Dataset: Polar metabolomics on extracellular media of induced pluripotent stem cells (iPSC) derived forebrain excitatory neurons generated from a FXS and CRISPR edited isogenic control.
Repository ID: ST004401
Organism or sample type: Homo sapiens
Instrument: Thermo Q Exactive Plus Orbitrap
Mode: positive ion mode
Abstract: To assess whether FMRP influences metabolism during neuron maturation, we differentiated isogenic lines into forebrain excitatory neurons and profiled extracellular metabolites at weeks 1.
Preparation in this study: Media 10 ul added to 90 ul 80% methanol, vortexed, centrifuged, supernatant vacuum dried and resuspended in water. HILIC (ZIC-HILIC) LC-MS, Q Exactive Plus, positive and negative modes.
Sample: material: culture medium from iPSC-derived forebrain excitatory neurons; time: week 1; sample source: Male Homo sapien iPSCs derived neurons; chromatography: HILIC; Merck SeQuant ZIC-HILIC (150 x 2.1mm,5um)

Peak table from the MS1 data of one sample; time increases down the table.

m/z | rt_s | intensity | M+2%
88.087 | 561 | 3.6e4 | -
170.065 | 561 | 3.3e4 | -
209.128 | 563 | 3.9e4 | -
178.035 | 563 | 3.5e4 | -
203.184 | 563 | 3.4e4 | -
239.001 | 563 | 3.3e4 | -
156.149 | 563 | 3.2e4 | -
254.021 | 563 | 2.9e4 | -
238.180 | 563 | 2.5e4 | -
100.051 | 564 | 4.1e4 | -
190.134 | 564 | 2.5e4 | -
100.112 | 566 | 3.2e5 | -
234.054 | 566 | 4.3e4 | -
159.100 | 566 | 3.4e4 | -
175.090 | 566 | 3.3e4 | -
75.094 | 566 | 3.1e4 | -
112.087 | 567 | 4.5e5 | -
156.085 | 567 | 1.8e5 | -
118.092 | 567 | 8.6e4 | -
284.995 | 567 | 6.7e4 | -
271.027 | 567 | 4.8e4 | -
583.276 | 567 | 3.2e4 | -
119.049 | 567 | 2.8e4 | -
224.134 | 567 | 2.4e4 | -
120.066 | 569 | 4.2e5 | -
323.108 | 569 | 2.4e5 | -
249.045 | 569 | 1.7e5 | -
263.013 | 569 | 1.3e5 | -
280.040 | 569 | 5.5e4 | -
479.025 | 569 | 3.4e4 | -
174.149 | 569 | 3.4e4 | -
134.081 | 569 | 3.0e4 | -
388.066 | 569 | 3.0e4 | -
154.061 | 569 | 3.0e4 | -
198.025 | 570 | 1.0e5 | -
110.076 | 570 | 7.7e4 | -
74.099 | 570 | 4.7e4 | -
164.107 | 570 | 3.7e4 | -
241.180 | 570 | 2.7e4 | -
671.062 | 572 | 5.3e4 | -
315.050 | 572 | 4.8e4 | -
156.097 | 572 | 4.5e4 | -
254.175 | 572 | 3.5e4 | -
100.112 | 573 | 3.6e5 | -
166.098 | 573 | 1.2e5 | -
118.082 | 573 | 1.2e5 | -
435.041 | 573 | 5.0e4 | -
150.066 | 573 | 3.5e4 | -
179.093 | 573 | 3.2e4 | -
300.119 | 573 | 3.1e4 | -
164.128 | 573 | 3.0e4 | -
280.162 | 573 | 2.4e4 | -
111.092 | 574 | 4.6e5 | -
291.155 | 574 | 3.5e5 | -
156.070 | 574 | 2.8e5 | -
331.147 | 574 | 2.5e5 | -
232.997 | 574 | 5.3e4 | -
217.154 | 574 | 5.2e4 | -
181.097 | 574 | 4.5e4 | -
217.019 | 574 | 3.9e4 | -
179.118 | 574 | 3.7e4 | -
272.186 | 574 | 3.3e4 | -
140.986 | 574 | 3.3e4 | -
108.081 | 574 | 2.9e4 | -
124.112 | 574 | 2.5e4 | -
411.062 | 576 | 3.6e5 | -
74.061 | 576 | 3.2e5 | -
433.044 | 576 | 3.1e5 | -
332.109 | 576 | 1.4e5 | -
127.050 | 576 | 8.1e4 | -
214.002 | 576 | 7.5e4 | -
428.021 | 576 | 6.8e4 | -
156.095 | 576 | 6.0e4 | -
240.142 | 576 | 5.6e4 | -
273.144 | 576 | 4.8e4 | -
353.207 | 576 | 4.4e4 | -
179.030 | 576 | 4.3e4 | -
859.077 | 576 | 4.3e4 | -
643.051 | 576 | 4.3e4 | -
184.046 | 576 | 2.4e4 | -
427.039 | 577 | 4.3e5 | -
111.069 | 577 | 1.2e5 | -
240.017 | 577 | 8.0e4 | -
165.051 | 577 | 7.5e4 | -
217.032 | 577 | 6.7e4 | -
295.150 | 577 | 6.1e4 | -
221.003 | 577 | 5.5e4 | -
213.123 | 577 | 4.2e4 | -
294.118 | 577 | 4.1e4 | -
170.118 | 577 | 4.0e4 | -
406.039 | 577 | 3.7e4 | -
366.108 | 577 | 3.6e4 | -
202.108 | 577 | 3.5e4 | -
121.084 | 577 | 3.4e4 | -
659.029 | 577 | 3.2e4 | -
168.113 | 577 | 3.0e4 | -
455.038 | 579 | 2.2e5 | -
148.087 | 579 | 1.1e5 | -
351.041 | 579 | 8.9e4 | -
258.046 | 579 | 5.3e4 | -
169.142 | 579 | 4.7e4 | -
252.144 | 579 | 4.1e4 | -
192.102 | 579 | 3.3e4 | -
142.026 | 579 | 3.2e4 | -
112.040 | 580 | 6.3e4 | -
865.092 | 580 | 5.5e4 | -
188.082 | 580 | 5.3e4 | -
192.077 | 580 | 4.9e4 | -
246.133 | 580 | 4.7e4 | -
152.107 | 580 | 4.5e4 | -
109.040 | 580 | 4.3e4 | -
173.129 | 580 | 4.1e4 | -
175.144 | 580 | 4.1e4 | -
466.994 | 580 | 4.0e4 | -
83.086 | 580 | 3.7e4 | -
208.108 | 580 | 3.4e4 | -
97.029 | 580 | 3.4e4 | -
162.091 | 580 | 2.7e4 | -
203.184 | 580 | 2.6e4 | -
131.082 | 580 | 2.6e4 | -
238.180 | 580 | 2.5e4 | -
449.021 | 582 | 2.3e5 | -
649.068 | 582 | 1.1e5 | -
171.088 | 582 | 1.0e5 | -
412.064 | 582 | 9.5e4 | -
665.046 | 582 | 9.0e4 | -
428.043 | 582 | 6.3e4 | -
254.988 | 582 | 5.8e4 | -
643.062 | 582 | 4.8e4 | -
123.092 | 582 | 4.6e4 | -
215.158 | 582 | 4.3e4 | -
168.102 | 582 | 4.2e4 | -
180.138 | 582 | 3.3e4 | -
176.092 | 582 | 3.3e4 | -
175.087 | 582 | 2.6e4 | -
156.071 | 583 | 1.5e5 | -
434.046 | 583 | 7.9e4 | -
74.095 | 583 | 6.5e4 | -
413.059 | 583 | 6.1e4 | -
627.086 | 583 | 4.8e4 | -
178.098 | 583 | 3.9e4 | -
236.164 | 583 | 3.5e4 | -
162.103 | 583 | 3.5e4 | -
198.124 | 583 | 3.3e4 | -
171.077 | 583 | 3.2e4 | -
82.066 | 583 | 2.9e4 | -
221.074 | 583 | 2.9e4 | -
224.134 | 583 | 2.4e4 | -
96.045 | 585 | 1.4e5 | -
218.125 | 585 | 8.4e4 | -
156.090 | 585 | 4.5e4 | -
166.123 | 585 | 3.8e4 | -
282.082 | 586 | 1.2e5 | -
274.023 | 586 | 8.7e4 | -
450.101 | 586 | 5.4e4 | -
150.091 | 586 | 4.6e4 | -
456.042 | 586 | 3.7e4 | -
154.050 | 587 | 5.3e4 | -
140.002 | 587 | 4.1e4 | -
195.113 | 587 | 4.0e4 | -
118.074 | 587 | 3.3e4 | -
190.097 | 589 | 1.9e5 | -
118.082 | 589 | 1.1e5 | -
264.071 | 589 | 5.3e4 | -
164.082 | 589 | 5.1e4 | -
106.053 | 589 | 4.7e4 | -
101.060 | 589 | 4.1e4 | -
234.087 | 589 | 3.8e4 | -
170.117 | 589 | 3.6e4 | -
206.093 | 589 | 3.6e4 | -
240.108 | 589 | 3.2e4 | -
176.082 | 589 | 2.7e4 | -
239.001 | 590 | 3.6e4 | -
180.138 | 590 | 2.4e4 | -
122.060 | 592 | 6.9e4 | -
118.083 | 592 | 6.1e4 | -
244.066 | 592 | 4.6e4 | -
185.165 | 592 | 4.5e4 | -
173.165 | 592 | 2.9e4 | -
232.170 | 592 | 2.4e4 | -
97.040 | 593 | 1.1e5 | -
208.170 | 593 | 3.2e4 | -
184.097 | 593 | 2.9e4 | -
105.070 | 593 | 2.8e4 | -
168.065 | 593 | 2.7e4 | -
178.059 | 595 | 4.4e5 | -
199.015 | 595 | 4.2e4 | -
445.164 | 596 | 7.1e4 | -
180.044 | 596 | 5.9e4 | -
143.154 | 596 | 3.0e4 | -
251.989 | 598 | 5.7e4 | -
405.199 | 598 | 4.8e4 | -
311.269 | 598 | 3.5e4 | -
150.027 | 598 | 3.1e4 | -
122.007 | 601 | 1.3e5 | -
221.186 | 601 | 1.2e5 | -
89.108 | 601 | 6.2e4 | -
219.073 | 601 | 4.5e4 | -
135.081 | 601 | 3.9e4 | -
197.129 | 601 | 3.2e4 | -
200.041 | 602 | 9.6e4 | -
156.981 | 602 | 6.1e4 | -
171.117 | 602 | 4.1e4 | -
203.956 | 602 | 3.8e4 | -
70.066 | 603 | 2.5e5 | -
186.944 | 603 | 1.1e5 | -
162.929 | 603 | 9.2e4 | -
144.928 | 603 | 7.4e4 | -
143.048 | 603 | 3.6e4 | -
137.984 | 605 | 1.2e5 | -
171.959 | 605 | 5.3e4 | -
226.936 | 605 | 4.2e4 | -
104.113 | 606 | 1.9e5 | -
104.073 | 606 | 1.7e5 | -
104.096 | 606 | 1.4e5 | -
548.259 | 606 | 5.2e4 | -
167.093 | 606 | 2.8e4 | -
331.147 | 608 | 1.4e5 | -
104.120 | 608 | 9.4e4 | -
218.039 | 608 | 5.6e4 | -
600.283 | 608 | 5.2e4 | -
174.076 | 608 | 5.2e4 | -
265.139 | 609 | 2.6e5 | -
104.097 | 609 | 2.2e5 | -
175.119 | 609 | 6.9e4 | -
220.040 | 609 | 4.1e4 | -
275.091 | 609 | 2.9e4 | -
157.083 | 609 | 2.8e4 | -
291.155 | 611 | 1.9e5 | -
104.142 | 611 | 1.5e5 | -
146.044 | 611 | 1.3e5 | -
163.098 | 611 | 1.2e5 | -
120.972 | 611 | 9.1e4 | -
265.124 | 611 | 6.8e4 | -
359.153 | 611 | 6.0e4 | -
353.129 | 611 | 5.0e4 | -
171.109 | 611 | 4.4e4 | -
194.137 | 611 | 4.3e4 | -
165.139 | 611 | 3.7e4 | -
405.199 | 611 | 3.6e4 | -
265.131 | 611 | 3.3e4 | -
168.065 | 611 | 2.8e4 | -
96.081 | 612 | 2.0e5 | -
234.918 | 612 | 5.9e4 | -
220.920 | 612 | 5.2e4 | -
189.123 | 612 | 5.1e4 | -
140.021 | 612 | 4.8e4 | -
121.076 | 612 | 4.3e4 | -
295.150 | 612 | 3.9e4 | -
209.128 | 612 | 3.4e4 | -
194.940 | 612 | 2.5e4 | -
195.974 | 614 | 6.6e4 | -
351.151 | 614 | 6.4e4 | -
106.053 | 614 | 4.3e4 | -
260.912 | 614 | 4.1e4 | -
206.025 | 614 | 3.8e4 | -
83.061 | 615 | 3.9e5 | -
130.098 | 615 | 8.1e4 | -
476.200 | 615 | 5.5e4 | -
123.092 | 615 | 5.4e4 | -
143.118 | 615 | 5.3e4 | -
170.093 | 615 | 2.8e4 | -
266.109 | 616 | 1.7e5 | -
283.122 | 616 | 1.1e5 | -
213.123 | 616 | 3.9e4 | -
186.912 | 616 | 3.7e4 | -
236.897 | 616 | 3.6e4 | -
212.033 | 616 | 3.6e4 | -
134.081 | 616 | 3.4e4 | -
208.170 | 616 | 3.0e4 | -
156.150 | 616 | 2.0e4 | -
139.098 | 618 | 2.9e5 | -
427.095 | 618 | 1.8e5 | -
155.093 | 618 | 4.3e4 | -
188.129 | 618 | 3.9e4 | -
152.082 | 618 | 3.6e4 | -
222.920 | 618 | 2.9e4 | -
71.069 | 618 | 2.9e4 | -
154.053 | 618 | 2.4e4 | -
170.129 | 618 | 2.4e4 | -
118.123 | 618 | 2.3e4 | -
81.045 | 619 | 3.6e5 | -
265.100 | 619 | 6.4e4 | -
449.077 | 619 | 5.1e4 | -
283.165 | 619 | 2.8e4 | -
185.128 | 619 | 2.7e4 | -
120.102 | 621 | 1.2e5 | -
265.126 | 621 | 9.2e4 | -
127.123 | 621 | 6.3e4 | -
483.015 | 621 | 5.5e4 | -
156.084 | 621 | 5.1e4 | -
212.106 | 621 | 3.9e4 | -
181.097 | 621 | 3.0e4 | -
83.061 | 622 | 3.5e5 | -
181.031 | 622 | 6.9e4 | -
201.973 | 622 | 5.3e4 | -
82.053 | 622 | 3.6e4 | -
168.077 | 622 | 3.4e4 | -
131.082 | 622 | 2.8e4 | -
136.950 | 624 | 8.1e4 | -
223.954 | 624 | 4.7e4 | -
237.196 | 624 | 4.3e4 | -
118.099 | 624 | 3.4e4 | -
291.068 | 624 | 2.8e4 | -
274.057 | 624 | 2.7e4 | -
295.094 | 625 | 1.3e5 | -
202.922 | 625 | 1.0e5 | -
319.133 | 625 | 2.5e4 | -
203.107 | 625 | 2.5e4 | -
108.081 | 625 | 2.2e4 | -
158.093 | 625 | 1.8e4 | -
442.147 | 627 | 3.1e5 | -
233.124 | 627 | 4.2e4 | -
365.105 | 627 | 3.6e4 | -
175.144 | 627 | 3.2e4 | -
200.165 | 627 | 2.5e4 | -
119.049 | 627 | 2.4e4 | -
228.123 | 627 | 2.2e4 | -
190.097 | 627 | 2.0e4 | -
197.008 | 628 | 7.7e4 | -
313.104 | 628 | 2.8e4 | -
263.096 | 628 | 2.3e4 | -
119.093 | 628 | 2.2e4 | -
72.082 | 628 | 2.1e4 | -
142.948 | 630 | 1.1e5 | -
464.129 | 630 | 7.4e4 | -
239.932 | 630 | 4.3e4 | -
165.102 | 630 | 4.3e4 | -
149.082 | 630 | 3.8e4 | -
96.064 | 630 | 3.6e4 | -
201.984 | 630 | 3.5e4 | -
168.946 | 630 | 3.5e4 | -
166.098 | 630 | 3.1e4 | -
600.283 | 630 | 2.7e4 | -
429.279 | 630 | 2.5e4 | -
135.092 | 630 | 2.1e4 | -
118.082 | 631 | 8.5e4 | -
150.077 | 631 | 5.0e4 | -
164.082 | 631 | 3.1e4 | -
169.072 | 631 | 2.7e4 | -
336.092 | 631 | 1.9e4 | -
203.007 | 632 | 8.5e4 | -
220.925 | 632 | 3.8e4 | -
167.093 | 632 | 2.8e4 | -
285.181 | 632 | 1.9e4 | -
124.041 | 634 | 1.5e5 | -
134.118 | 634 | 8.2e4 | -
118.075 | 634 | 2.7e4 | -
96.958 | 635 | 8.2e4 | -
118.123 | 635 | 3.2e4 | -
238.898 | 635 | 3.1e4 | -
240.108 | 635 | 2.9e4 | -
77.071 | 635 | 2.2e4 | -
184.133 | 635 | 2.0e4 | -
260.880 | 635 | 1.7e4 | -
164.930 | 637 | 9.2e4 | -
218.984 | 637 | 6.3e4 | -
100.025 | 637 | 3.2e4 | -
186.149 | 637 | 2.3e4 | -
120.093 | 637 | 2.2e4 | -
113.091 | 637 | 2.0e4 | -
323.145 | 638 | 1.1e5 | -
217.950 | 638 | 5.6e4 | -
167.090 | 638 | 2.8e4 | -
155.107 | 638 | 2.3e4 | -
119.086 | 640 | 1.2e5 | -
107.061 | 640 | 5.3e4 | -
173.129 | 640 | 3.5e4 | -
182.093 | 640 | 3.3e4 | -
211.029 | 640 | 2.9e4 | -
118.069 | 640 | 2.1e4 | -
149.071 | 641 | 3.2e4 | -
212.033 | 641 | 3.1e4 | -
211.200 | 641 | 2.5e4 | -
113.060 | 641 | 2.5e4 | -
165.071 | 641 | 2.4e4 | -
168.065 | 641 | 2.0e4 | -
203.150 | 643 | 2.5e5 | -
155.982 | 643 | 6.4e4 | -
357.961 | 643 | 4.0e4 | -
215.094 | 643 | 3.4e4 | -
322.951 | 643 | 3.4e4 | -
171.138 | 643 | 3.1e4 | -
320.001 | 643 | 3.1e4 | -
147.065 | 643 | 2.6e4 | -
257.006 | 644 | 1.1e5 | -
143.049 | 644 | 4.0e4 | -
143.118 | 644 | 3.7e4 | -
341.983 | 644 | 3.3e4 | -
232.170 | 644 | 3.0e4 | -
143.011 | 644 | 2.6e4 | -
187.108 | 644 | 2.4e4 | -
300.969 | 646 | 7.8e4 | -
75.100 | 647 | 4.0e5 | -
278.987 | 647 | 7.6e4 | -
166.123 | 647 | 3.9e4 | -
152.107 | 647 | 3.6e4 | -
188.129 | 647 | 2.8e4 | -
188.092 | 647 | 2.4e4 | -
176.092 | 647 | 1.7e4 | -
